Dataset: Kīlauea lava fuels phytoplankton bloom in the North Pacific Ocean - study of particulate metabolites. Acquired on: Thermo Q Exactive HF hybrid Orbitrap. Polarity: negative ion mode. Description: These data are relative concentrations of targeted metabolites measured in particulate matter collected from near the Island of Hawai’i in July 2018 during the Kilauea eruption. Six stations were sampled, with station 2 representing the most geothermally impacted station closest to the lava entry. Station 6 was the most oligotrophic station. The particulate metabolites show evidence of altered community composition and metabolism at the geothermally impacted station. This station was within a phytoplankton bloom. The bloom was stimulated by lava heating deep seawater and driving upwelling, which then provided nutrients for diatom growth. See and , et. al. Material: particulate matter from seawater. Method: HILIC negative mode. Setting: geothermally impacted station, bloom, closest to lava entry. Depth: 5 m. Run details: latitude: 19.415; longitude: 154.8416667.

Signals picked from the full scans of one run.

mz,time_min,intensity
92.049,0.09,3.5e5
115.039,0.09,3.4e5
101.023,0.09,3.2e5
112.985,0.09,3.2e5
72.008,0.09,2.9e5
72.992,0.09,2.7e5
129.091,0.09,1.9e5
115.003,0.09,1.9e5
123.008,0.09,1.8e5
227.842,0.09,1.7e5
68.995,0.09,1.7e5
114.019,0.09,1.6e5
94.994,0.09,1.5e5
171.067,0.09,1.5e5
113.023,0.09,1.3e5
129.055,0.09,1.3e5
137.023,0.09,1.2e5
96.911,0.09,1.2e5
135.044,0.09,1.1e5
127.039,0.09,1.1e5
198.023,0.09,1.1e5
97.028,0.09,9.7e4
165.041,0.09,8.7e4
68.013,0.11,3.2e5
95.024,0.11,3.1e5
96.008,0.11,2.7e5
124.051,0.11,1.8e5
74.024,0.11,1.6e5
150.066,0.11,1.2e5
69.008,0.11,1.1e5
94.029,0.11,1.0e5
113.035,0.11,9.7e4
110.024,0.11,8.6e4
165.019,0.13,1.7e5
117.018,0.14,2.1e5
278.770,0.14,1.3e5
89.023,0.14,1.3e5
328.017,0.16,3.0e5
112.998,0.16,2.6e5
103.039,0.16,2.5e5
